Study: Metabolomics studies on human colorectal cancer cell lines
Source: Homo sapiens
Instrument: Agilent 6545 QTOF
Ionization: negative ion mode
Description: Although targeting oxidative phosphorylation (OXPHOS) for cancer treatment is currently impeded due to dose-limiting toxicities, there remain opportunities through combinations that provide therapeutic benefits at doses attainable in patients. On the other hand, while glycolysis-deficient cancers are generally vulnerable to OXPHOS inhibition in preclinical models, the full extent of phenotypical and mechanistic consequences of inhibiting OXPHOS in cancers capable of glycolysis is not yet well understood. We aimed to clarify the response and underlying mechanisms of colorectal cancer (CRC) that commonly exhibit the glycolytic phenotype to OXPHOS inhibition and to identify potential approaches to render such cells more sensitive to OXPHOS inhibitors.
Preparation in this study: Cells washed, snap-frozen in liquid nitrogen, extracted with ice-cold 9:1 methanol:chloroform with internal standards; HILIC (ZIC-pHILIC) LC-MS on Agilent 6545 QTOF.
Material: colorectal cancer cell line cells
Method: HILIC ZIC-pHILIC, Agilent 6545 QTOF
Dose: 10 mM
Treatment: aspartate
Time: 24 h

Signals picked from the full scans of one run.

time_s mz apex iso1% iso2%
432 257.101 3.6e3 - -
432 203.055 3.5e3 - -
432 220.063 3.5e3 - -
432 235.169 3.5e3 - -
432 133.087 3.4e3 - -
432 243.086 3.4e3 - -
432 219.087 3.4e3 - -
432 265.119 3.3e3 - -
432 131.049 3.3e3 - -
432 173.117 3.3e3 - -
432 359.170 3.3e3 - -
432 159.065 3.2e3 - -
432 169.086 3.1e3 - -
432 337.128 3.0e3 - -
432 96.960 3.0e3 - -
432 273.094 2.9e3 - -
432 185.116 2.9e3 - -
432 169.049 2.9e3 - -
432 299.148 2.8e3 - -
432 171.101 2.7e3 - -
432 255.086 2.6e3 - -
432 101.024 2.5e3 - -
432 375.200 2.5e3 - -
432 175.096 2.5e3 - -
432 142.052 2.4e3 - -
432 161.081 2.4e3 - -
432 1052.335 2.4e3 - -
432 195.063 2.4e3 - -
433 293.114 5.7e3 - -
433 129.070 5.2e3 - -
433 229.044 4.3e3 - -
433 305.124 3.9e3 - -
433 565.262 3.7e3 - -
433 296.082 3.2e3 - -
433 317.124 2.9e3 - -
433 216.124 2.8e3 - -
433 267.090 2.4e3 - -
433 495.235 8.2e3 - -
433 237.091 3.7e3 - -
433 323.113 3.4e3 - -
435 251.104 8.0e3 - -
438 218.105 2.5e3 - -
439 258.939 2.7e3 - -
440 418.100 5.7e3 - -
440 171.040 2.4e3 - -
442 248.042 3.1e3 - -
444 248.024 4.9e3 - -
446 434.122 3.2e3 - -
446 238.129 2.5e3 - -
448 267.090 2.6e3 - -
448 60.993 3.5e3 - -
449 594.989 3.0e3 - -
451 297.154 3.0e3 - -
452 120.053 5.7e3 - -
453 444.995 4.0e3 - -
453 331.001 2.7e3 - -
454 344.062 2.5e3 - -
454 471.967 3.2e3 - -
454 419.082 2.5e3 - -
455 137.035 2.6e3 - -
456 434.124 2.8e3 - -
456 418.099 6.2e3 - -
457 251.030 2.6e3 - -
458 253.017 2.9e3 - -
458 344.063 2.5e3 - -
460 331.001 3.0e3 - -
461 247.453 4.1e3 - -
461 177.038 3.1e3 - -
462 112.028 3.6e3 - -
462 191.099 8.9e3 - -
462 258.940 3.0e3 - -
463 134.006 9.2e3 - -
463 562.899 4.8e3 - -
463 416.111 4.7e3 - -
463 436.110 3.6e3 - -
464 188.035 6.9e3 - -
464 177.022 6.0e3 - -
464 80.965 4.0e3 - -
464 188.051 3.8e3 - -
464 603.987 2.4e3 - -
467 250.976 2.5e3 - -
468 112.015 7.1e3 - -
469 416.111 4.8e3 - -
472 168.082 7.9e3 - -
473 350.017 2.9e3 - -
473 444.997 4.1e3 - -
474 326.051 2.5e3 - -
475 150.056 2.9e3 - -
475 380.999 2.5e3 - -
475 250.977 2.6e3 - -
476 293.196 3.0e3 - -
476 471.967 3.0e3 - -
477 560.899 9.8e3 - -
477 344.062 2.3e3 - -
478 120.053 5.6e3 - -
480 394.998 4.7e3 - -
481 416.111 5.5e3 - -
483 469.944 3.1e3 - -
483 616.065 2.6e3 - -
484 189.034 3.5e3 - -
